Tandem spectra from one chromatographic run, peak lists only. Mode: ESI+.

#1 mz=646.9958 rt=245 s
226.1168 42
266.1238 50
278.1505 35
296.1598 46
323.1716 36
331.1620 53
363.1789 45
419.7173 47
428.2128 100
616.8266 43

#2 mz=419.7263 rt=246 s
155.0817 100
183.1487 70
213.0871 34
217.1340 79
230.1120 75
240.1711 23
245.1291 29
252.1347 40
337.2212 38
399.2025 24

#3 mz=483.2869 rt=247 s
183.1479 25
195.1107 7
211.1430 23
215.1394 100
216.1399 12
230.1138 6
294.1809 8
308.1964 21
391.2314 12
409.2443 18

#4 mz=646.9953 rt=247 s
226.1165 37
266.1240 33
296.1625 35
323.1721 31
331.1600 43
363.1754 39
395.2282 32
419.7198 38
428.2142 100
616.8315 27

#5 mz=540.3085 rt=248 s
155.1176 17
183.1138 17
183.1494 17
200.1395 77
211.1461 12
215.1393 100
216.1429 14
308.1971 17
409.2422 15
537.3047 14

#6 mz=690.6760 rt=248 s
120.0807 22
226.1188 32
269.1065 33
278.1508 21
331.1620 51
380.1691 25
397.1658 23
428.2126 100
429.2187 27
673.3428 21

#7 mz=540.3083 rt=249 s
155.1183 19
183.1129 16
183.1487 13
200.1397 77
211.1449 15
215.1391 100
216.1417 13
308.1963 19
391.2345 13
409.2446 15

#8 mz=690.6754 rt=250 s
120.0810 28
226.1194 27
269.1061 26
278.1510 24
323.1714 22
331.1622 38
380.1743 22
397.1637 24
428.2149 100
429.2152 24

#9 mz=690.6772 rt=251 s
120.0798 24
226.1192 30
229.1545 22
269.1075 27
278.1492 30
323.1702 23
331.1619 49
428.2137 100
429.2156 28
682.3564 22

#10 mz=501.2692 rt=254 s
127.0866 22
136.0755 89
155.0805 24
169.1339 54
181.0983 36
197.1283 31
215.1393 100
226.1189 32
230.1127 40
292.1283 40

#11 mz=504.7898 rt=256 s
133.0596 16
169.1339 15
197.1268 22
213.0867 40
226.1188 72
230.1141 100
325.1869 17
339.2043 29
468.2461 46
469.2492 14

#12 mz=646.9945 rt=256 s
120.0807 36
226.1181 37
266.1243 39
278.1501 33
331.1616 47
363.1787 43
419.7179 38
428.2131 100
536.2488 41
616.8312 39

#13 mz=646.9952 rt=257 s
120.0815 43
226.1202 33
235.1192 32
266.1261 43
278.1490 31
331.1601 48
363.1787 43
428.2135 100
536.2463 44
616.8278 29

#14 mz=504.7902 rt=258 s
197.1255 28
198.1244 22
213.0866 44
215.1409 36
226.1168 74
229.1570 21
230.1142 100
325.1864 27
339.2071 36
468.2476 49

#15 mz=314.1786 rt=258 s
84.0863 6
120.0809 35
146.0947 10
155.0803 17
201.1331 6
217.1331 100
218.1374 16
229.1370 7
245.1263 32
284.1363 7

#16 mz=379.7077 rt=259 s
120.0803 19
141.1018 18
143.1179 18
183.1132 19
199.1075 31
217.1331 100
227.1021 28
229.1175 17
245.1278 36
268.1647 19

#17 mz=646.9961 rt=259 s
110.0725 39
226.1188 53
230.1117 50
266.1197 43
278.1504 44
296.1582 38
331.1605 84
428.2148 100
536.2531 57
567.2963 39

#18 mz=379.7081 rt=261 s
120.0801 17
143.1175 15
171.1130 17
183.1129 19
199.1087 33
217.1339 100
227.1022 32
229.1180 21
245.1273 40
268.1649 17

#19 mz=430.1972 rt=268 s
167.0785 18
217.1331 23
244.1311 18
261.1311 18
287.1575 24
310.1578 29
380.6633 100
381.1675 39
423.1935 28
430.1963 52

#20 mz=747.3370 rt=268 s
129.1022 7
147.1124 5
226.1540 13
229.1563 6
244.1651 73
245.1662 11
357.1108 38
358.1164 8
488.2827 8
747.3356 100

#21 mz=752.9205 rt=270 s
215.1395 100
216.1425 10
226.1186 30
340.1620 41
425.2523 11
453.2460 31
635.3489 14
638.3475 22
653.3593 27
654.3620 11

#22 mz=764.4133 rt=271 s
173.1292 20
215.1397 100
226.1191 37
244.1302 17
340.1622 42
425.2501 15
453.2503 16
653.3642 21
663.8548 46
664.3571 22

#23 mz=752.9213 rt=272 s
215.1385 100
216.1417 10
226.1179 23
316.1848 10
340.1605 41
425.2492 11
453.2436 36
635.3502 12
638.3489 23
653.3590 25

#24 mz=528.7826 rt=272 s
127.0863 19
155.0816 41
169.0957 7
186.1229 19
219.1332 9
229.1546 100
230.1548 10
284.1238 36
369.2109 8
397.2075 15

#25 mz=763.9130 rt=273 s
173.1269 16
215.1385 100
226.1194 32
340.1586 30
425.2507 19
453.2456 31
454.2462 11
653.3685 16
663.8572 32
664.3626 34

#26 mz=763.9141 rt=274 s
173.1271 23
215.1396 100
226.1190 40
316.1883 19
340.1595 28
357.2131 16
453.2495 20
663.8589 35
664.3570 24
664.8575 17

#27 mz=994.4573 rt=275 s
233.1291 36
261.1234 74
358.1365 24
376.1852 100
377.1882 25
505.2025 36
618.2858 66
619.2784 56
879.3892 23
994.4524 39

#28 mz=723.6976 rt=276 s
183.1489 31
205.1185 49
323.1716 51
337.2248 43
365.2197 57
380.1828 31
480.2790 42
527.2790 100
528.2827 30
673.3448 39

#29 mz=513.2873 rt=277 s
120.0800 26
171.1503 30
195.1125 13
217.1327 29
245.1147 100
246.1195 13
342.1797 41
427.2702 18
455.2660 38
472.2921 19

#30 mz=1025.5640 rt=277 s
455.2648 9
583.3244 28
584.3268 10
653.4018 8
781.4598 42
782.4612 17
827.4283 100
828.4322 46
829.4357 12
1025.5653 81

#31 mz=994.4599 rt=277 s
233.1281 23
261.1237 58
358.1378 18
376.1870 100
489.2674 20
505.2077 19
506.1912 27
618.2862 38
619.2748 56
994.4572 36

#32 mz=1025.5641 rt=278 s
455.2651 10
583.3235 31
584.3254 10
653.4014 8
781.4594 43
782.4633 18
827.4284 100
828.4313 43
829.4343 11
1025.5654 76

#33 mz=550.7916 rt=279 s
136.0758 27
155.0808 27
183.1487 27
213.0875 20
217.1339 20
230.1136 100
235.1431 18
252.1343 20
337.2240 43
365.2174 28

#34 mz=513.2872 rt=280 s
120.0801 30
171.1491 30
195.1120 17
217.1335 36
245.1152 100
342.1814 50
358.2118 14
427.2700 22
455.2656 41
472.2935 19

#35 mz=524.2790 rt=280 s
120.0823 23
171.1495 96
217.1314 40
229.1557 75
245.1149 100
342.1815 35
376.6838 26
425.2085 85
425.7093 26
455.2635 39

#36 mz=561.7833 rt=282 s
136.0761 46
155.0812 26
213.0882 19
217.1336 47
230.1133 100
235.1448 47
252.1339 22
263.1377 20
337.2221 31
365.2158 26

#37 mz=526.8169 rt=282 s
127.0850 13
155.0831 16
171.1494 24
183.1507 9
217.1329 13
229.1544 100
284.1261 9
302.1525 10
376.6825 14
425.2082 36

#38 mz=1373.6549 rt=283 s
229.1539 25
440.2500 69
441.2542 15
647.3035 10
821.3342 12
916.4051 17
934.4127 66
935.4196 35
936.4186 10
1373.6530 100

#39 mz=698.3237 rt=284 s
167.0830 8
185.0924 9
189.0860 13
212.1032 16
217.0822 41
229.1555 100
230.1575 14
288.1195 8
440.2488 16
534.2236 9

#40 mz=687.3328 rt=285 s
167.0813 17
189.0863 10
212.1026 25
217.0817 29
229.1540 100
230.1568 15
288.1173 9
309.1434 12
440.2497 20
534.2191 27

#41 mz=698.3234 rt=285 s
189.0877 11
212.1031 10
217.0826 35
229.1546 100
230.1570 13
288.1163 16
309.1435 10
440.2517 14
534.2164 14
535.2245 8

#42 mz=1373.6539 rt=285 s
212.1030 14
229.1549 32
440.2518 55
441.2529 18
534.2224 15
821.3350 12
916.4049 18
934.4136 57
935.4154 29
1373.6523 100

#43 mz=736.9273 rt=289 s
116.0690 7
213.1226 100
214.1250 9
217.1325 7
229.1550 12
245.1289 22
263.1410 6
360.1920 17
523.2593 8
638.3463 6

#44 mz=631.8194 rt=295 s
169.1328 19
183.1508 31
213.0879 19
213.1227 52
230.1143 100
235.1409 17
252.1343 17
305.1503 19
337.2227 29
365.2110 21

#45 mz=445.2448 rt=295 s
136.0752 93
155.0815 52
217.1326 56
229.1552 100
230.1572 20
235.1425 36
245.1280 42
286.1738 20
383.2291 26
399.2056 26

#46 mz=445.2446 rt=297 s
127.0873 13
136.0753 100
155.0812 34
217.1334 52
229.1541 58
235.1445 27
245.1276 27
286.1755 23
383.2278 19
399.2027 15

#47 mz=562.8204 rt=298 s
171.1484 66
199.1075 74
217.1333 45
227.1021 90
229.1171 44
245.1270 65
342.1795 82
344.1811 92
455.2636 100
472.2895 53

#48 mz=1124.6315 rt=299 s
455.2646 11
472.2397 11
583.3239 38
584.3275 12
781.4592 55
782.4619 23
926.4960 100
927.4989 49
928.5021 14
1124.6248 91

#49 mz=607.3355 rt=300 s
136.0740 17
155.0831 18
183.1501 35
185.1645 22
213.0858 19
213.1612 20
217.1319 19
230.1149 100
337.2224 46
365.2174 19

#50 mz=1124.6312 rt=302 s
344.1825 13
455.2653 16
472.2386 13
583.3239 43
584.3259 15
781.4587 57
782.4655 23
926.4964 96
927.4996 54
1124.6322 100

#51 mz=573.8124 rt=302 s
171.1478 75
199.1073 53
217.1322 34
227.1033 57
245.1259 33
342.1803 42
344.1825 59
455.2657 46
474.7435 100
475.2428 40

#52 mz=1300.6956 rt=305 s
300.1931 15
337.2274 11
365.2190 24
594.3251 99
595.3289 37
609.3381 12
838.4439 46
1071.6001 17
1072.5966 12
1300.6915 100

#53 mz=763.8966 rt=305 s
147.0768 15
211.1455 13
222.1235 12
244.1284 100
245.1278 14
326.2066 12
337.2241 14
360.1890 10
365.2239 16
609.3460 14

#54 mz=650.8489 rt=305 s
155.0836 14
173.1286 34
201.1223 49
213.0901 16
230.1143 100
245.1256 14
300.1904 25
337.2239 34
338.2207 16
365.2177 19

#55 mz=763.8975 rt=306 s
147.0766 22
215.1413 16
217.1317 31
227.1021 19
235.1453 21
244.1291 100
245.1290 35
282.1106 16
337.2260 16
609.3373 16

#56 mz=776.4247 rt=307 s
197.1284 17
230.1159 19
245.1139 100
296.1948 11
331.1600 11
342.1793 11
455.2685 13
583.3234 32
626.3496 10
725.4158 19

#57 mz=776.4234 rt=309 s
230.1125 13
245.1128 100
296.1960 15
342.1808 11
395.2607 13
455.2644 11
583.3223 39
584.3212 14
707.4061 11
725.4188 17

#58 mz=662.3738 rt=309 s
199.1094 7
245.1136 100
246.1165 13
298.1752 17
342.1817 10
355.1630 7
397.2461 19
455.2657 11
496.3092 17
583.3214 20

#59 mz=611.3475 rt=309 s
120.0818 10
169.1339 10
197.1280 25
245.1152 100
246.1202 13
296.1972 27
342.1832 25
395.2663 15
455.2668 17
583.3274 20

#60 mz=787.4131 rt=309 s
197.1257 17
229.1547 15
230.1105 41
244.1261 14
245.1115 100
331.1593 24
472.2887 13
583.3266 14
584.3345 14
644.0133 12

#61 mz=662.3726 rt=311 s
199.1073 13
245.1141 100
246.1170 14
298.1786 14
342.1815 15
397.2433 29
455.2622 11
496.3104 16
583.3186 19
584.3226 9

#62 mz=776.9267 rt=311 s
197.1288 32
230.1132 38
244.1272 19
245.1140 100
246.1203 19
296.1953 25
331.1602 22
472.2900 21
583.3291 40
584.3339 21

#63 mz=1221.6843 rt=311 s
245.1144 14
395.2661 13
555.3594 11
583.3232 24
827.4236 66
828.4280 21
850.5225 12
977.5803 33
978.5942 13
1221.6849 100

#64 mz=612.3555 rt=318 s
171.1488 73
199.1093 33
199.1427 100
217.1329 31
227.1013 51
245.1193 30
342.1811 31
344.1790 71
455.2660 48
583.3204 79

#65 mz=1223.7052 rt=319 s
583.3271 37
682.3806 14
752.4642 21
827.4291 13
880.5255 35
881.5289 16
926.4920 80
927.5010 44
928.5140 14
1223.6981 100

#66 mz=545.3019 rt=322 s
136.0747 38
155.0831 26
173.1284 70
201.1242 67
211.1086 32
217.1346 35
229.1547 100
245.1272 28
286.1765 42
383.2282 52

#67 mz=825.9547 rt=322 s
197.1308 24
199.1080 21
227.1037 30
230.1157 19
247.1289 15
344.1822 100
583.3269 44
584.3318 16
707.4091 18
725.4211 47

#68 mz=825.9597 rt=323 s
199.1079 20
227.1037 41
230.1152 20
296.1976 30
344.1836 100
583.3229 45
626.3528 22
707.4076 24
725.4188 42
726.4183 20

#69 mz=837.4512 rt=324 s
197.1280 20
227.1010 31
230.1130 100
244.1324 29
331.1609 24
344.1867 82
345.1887 22
583.3263 17
707.4111 17
725.4218 43

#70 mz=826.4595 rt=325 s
227.1047 60
229.1207 39
230.1151 36
296.1962 36
331.1638 42
344.1819 100
472.2863 32
583.3253 90
707.4059 40
725.4180 56

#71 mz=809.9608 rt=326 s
169.1294 5
197.1318 5
200.1391 7
263.1414 37
264.1411 13
360.1910 100
361.1988 32
362.1957 4
638.3409 6
792.3230 4

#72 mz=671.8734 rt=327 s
169.1350 54
197.1294 100
199.1121 27
227.1028 37
296.1942 80
297.1992 33
326.1762 18
344.1811 61
345.1824 24
583.3229 25

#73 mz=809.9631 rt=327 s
120.0818 6
213.1183 7
244.1337 6
263.1400 41
280.2048 5
308.1982 8
360.1914 100
361.1889 14
362.1972 8
729.0938 6

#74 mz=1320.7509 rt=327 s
395.2577 11
583.3167 21
736.4259 11
849.5171 11
926.4957 37
927.4868 22
928.5126 9
977.5792 21
978.5806 9
1320.7544 100

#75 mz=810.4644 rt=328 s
169.1319 8
186.1239 9
245.1130 13
263.1380 55
264.1445 11
313.1484 11
360.1908 100
361.1938 20
362.2056 9
638.3452 13

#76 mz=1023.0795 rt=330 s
226.1209 6
230.1136 5
263.1353 18
360.1941 100
361.1909 22
397.2260 5
453.2446 8
653.3751 18
654.3825 6
1020.4152 6

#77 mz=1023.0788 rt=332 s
263.1389 23
264.1410 6
344.1808 6
360.1914 100
361.1909 12
362.2076 5
453.2367 7
635.3414 7
638.3649 8
653.3653 13

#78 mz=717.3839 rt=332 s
169.1347 23
245.1125 100
310.1393 22
342.1823 38
381.2116 33
409.2084 62
455.2633 22
508.2731 37
583.3188 55
584.3293 30

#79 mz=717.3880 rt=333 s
169.1340 27
245.1133 100
310.1405 26
381.2150 31
409.2080 54
410.2113 13
455.2674 23
508.2754 31
583.3236 27
584.3215 15

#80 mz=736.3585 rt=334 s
169.1335 15
197.1304 21
245.1154 43
381.2135 29
409.2080 48
508.2747 29
509.2827 15
583.3209 20
614.3190 16
736.3569 100

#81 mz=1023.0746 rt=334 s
82.9371 5
263.1373 19
326.2048 5
342.1816 5
360.1913 100
361.1925 23
453.2439 6
459.2622 6
653.3669 21
654.3680 7

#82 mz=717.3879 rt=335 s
169.1330 36
245.1128 100
296.1961 19
310.1405 28
342.1802 20
381.2132 39
409.2048 45
455.2608 19
508.2737 28
583.3243 33

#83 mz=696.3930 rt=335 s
120.0804 16
195.1127 14
200.1382 61
245.1136 100
342.1806 23
455.2620 18
472.2944 21
583.3280 45
584.3234 19
638.3477 29

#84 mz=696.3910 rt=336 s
183.1113 16
200.1389 49
217.1345 16
228.1365 16
245.1153 100
342.1802 23
455.2593 15
537.3080 15
555.3311 15
583.3262 41

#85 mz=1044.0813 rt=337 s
245.1124 100
246.1138 13
342.1793 10
455.2637 11
486.2646 9
583.3221 31
584.3270 11
827.4243 40
828.4322 25
1032.6151 11

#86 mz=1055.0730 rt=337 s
200.1411 16
245.1137 100
246.1176 17
583.3287 34
584.3274 21
827.4323 53
828.4264 19
941.0152 34
941.5276 23
1055.0702 22

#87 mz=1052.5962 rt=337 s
245.1139 100
246.1156 14
583.3276 21
584.3304 9
827.4307 30
828.4426 16
941.0147 20
941.5137 23
942.0074 10
1033.5992 9

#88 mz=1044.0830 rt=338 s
245.1138 100
246.1202 13
342.1819 10
583.3258 34
584.3267 14
638.3551 10
827.4311 40
828.4316 28
865.4852 8
1032.6078 10

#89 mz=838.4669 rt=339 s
245.1141 100
246.1172 19
340.1665 21
453.2456 18
455.2670 14
472.2941 14
583.3238 44
584.3320 22
821.4212 16
827.4188 20

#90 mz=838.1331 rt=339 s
245.1137 100
246.1158 16
342.1822 15
453.2487 20
455.2619 14
583.3234 34
584.3302 14
653.3618 19
827.4230 20
828.4365 14

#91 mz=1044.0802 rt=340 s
245.1121 100
246.1174 13
342.1801 9
455.2614 8
583.3205 26
584.3290 7
827.4260 42
828.4323 15
926.4960 7
1032.6178 7

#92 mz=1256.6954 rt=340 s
245.1127 86
246.1131 16
453.2456 15
583.3265 58
584.3247 20
635.3547 17
653.3623 48
654.3649 24
827.4316 100
828.4308 56

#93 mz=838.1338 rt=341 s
226.1145 9
245.1140 100
340.1599 14
342.1835 13
453.2462 15
455.2667 10
583.3231 33
584.3281 11
653.3581 16
827.4244 12

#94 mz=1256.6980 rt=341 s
245.1132 92
453.2384 18
583.3268 56
584.3221 24
653.3583 49
654.3654 22
827.4288 100
828.4308 61
926.4959 14
1032.6119 14

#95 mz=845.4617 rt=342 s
245.1140 100
246.1179 14
340.1667 29
342.1810 14
453.2432 15
583.3236 34
636.3397 15
653.3665 32
827.4255 17
843.4003 37

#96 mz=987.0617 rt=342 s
245.1110 100
246.1133 11
455.2677 14
472.2912 9
583.3282 12
584.3270 14
638.3621 16
827.4289 33
828.4282 22
984.4899 24

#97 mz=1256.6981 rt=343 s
245.1130 100
373.1678 14
455.2604 17
583.3215 54
584.3294 18
653.3560 41
654.3670 14
827.4268 89
828.4297 49
1032.6042 14

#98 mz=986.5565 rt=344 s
244.1373 14
245.1148 100
342.1861 11
355.1719 16
373.1826 11
455.2690 20
583.3109 29
584.3270 11
827.4188 38
984.4936 16

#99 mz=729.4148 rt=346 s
155.1134 22
200.1395 60
217.1329 29
227.1027 40
342.1798 30
344.1818 100
467.2749 22
472.2805 23
583.3192 80
584.3296 33

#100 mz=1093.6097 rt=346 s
199.1040 9
227.1025 25
344.1819 100
345.1824 22
455.2681 9
472.2393 9
583.3200 28
926.4946 42
927.4970 27
928.4911 9

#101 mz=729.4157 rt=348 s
199.1073 33
200.1387 100
227.1028 50
228.1329 33
342.1793 46
344.1786 90
455.2651 33
583.3177 83
584.3282 31
638.3449 37

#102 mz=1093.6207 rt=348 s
227.1026 31
344.1795 100
345.1834 16
455.2621 9
583.3235 32
584.3287 9
926.4968 52
927.4974 21
928.5009 9
1032.6105 9

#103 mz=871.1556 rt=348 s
227.1046 31
340.1624 16
344.1821 100
345.1892 17
453.2415 32
455.2700 19
583.3226 56
584.3245 14
635.3487 17
653.3578 28

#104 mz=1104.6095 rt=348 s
227.1014 29
344.1816 100
345.1818 27
583.3250 32
926.4943 42
927.4904 25
990.5368 22
991.0509 39
991.5378 23
1104.6030 27

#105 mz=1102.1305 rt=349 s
199.1078 11
227.1032 20
344.1804 100
345.1865 18
472.2504 10
583.3229 19
926.4966 37
927.4980 23
990.5476 14
991.0289 12

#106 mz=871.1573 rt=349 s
199.1077 18
227.1038 33
340.1614 20
342.1814 19
344.1816 100
345.1850 19
453.2469 25
455.2647 19
583.3260 47
653.3652 24

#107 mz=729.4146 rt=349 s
199.1125 33
200.1397 84
227.1005 62
228.1371 25
229.1187 25
342.1815 43
344.1810 100
455.2670 48
583.3250 100
638.3547 28

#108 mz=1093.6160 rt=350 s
227.1038 19
229.1178 9
344.1812 100
345.1857 15
472.2401 6
583.3232 21
584.3224 9
926.4949 51
927.5002 23
928.4974 8

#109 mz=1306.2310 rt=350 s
227.1020 18
344.1823 100
345.1836 19
472.2421 17
583.3263 37
653.3633 43
654.3631 15
926.4948 89
927.5023 52
928.5007 15

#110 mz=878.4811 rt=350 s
226.1185 23
227.1037 42
342.1810 16
344.1823 100
345.1842 15
425.2511 15
453.2465 36
583.3257 48
635.3513 17
653.3597 31

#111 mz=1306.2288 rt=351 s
227.1015 16
344.1823 100
345.1860 25
455.2675 14
472.2420 14
583.3277 36
584.3305 14
653.3605 27
926.4993 79
927.5054 38

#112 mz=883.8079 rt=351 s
226.1164 53
227.1121 29
340.1627 76
342.1821 28
344.1819 100
425.2504 35
453.2458 55
583.3250 40
817.1027 40
817.7571 32

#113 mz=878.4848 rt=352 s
197.1322 27
199.1079 22
227.1007 54
340.1689 36
344.1777 100
345.1865 34
453.2469 50
583.3164 77
584.3284 23
653.3647 29

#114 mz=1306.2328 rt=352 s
340.1628 18
344.1830 100
345.1782 20
455.2599 18
583.3264 52
584.3258 24
653.3606 30
926.4975 80
927.4939 41
1032.6021 18

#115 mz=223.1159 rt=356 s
135.0448 20
148.0292 25
163.0605 19
177.0699 32
191.0003 100
191.9996 22
192.9964 22
207.0313 46
209.0100 78
210.0093 18

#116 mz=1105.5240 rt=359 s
227.1137 7
245.1124 12
344.1854 10
494.2124 8
583.2981 7
810.4591 7
888.7495 7
927.4673 6
1085.5490 9
1105.5391 100

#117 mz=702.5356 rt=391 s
223.0629 43
281.0520 17
285.0102 26
299.0623 40
341.0181 18
355.0692 100
356.0702 39
357.0628 18
359.0293 35
429.0885 22

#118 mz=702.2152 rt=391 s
223.0636 48
225.0448 20
281.0500 21
285.0096 39
299.0623 62
341.0176 26
355.0701 100
356.0691 40
359.0302 47
371.0947 20

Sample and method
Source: Staphylococcus aureus
Acquired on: impact
Strain: TCH1516
Method: positive polarity, MS2
Time: 2.0 h
Medium: RPMI + 10% LB
Title: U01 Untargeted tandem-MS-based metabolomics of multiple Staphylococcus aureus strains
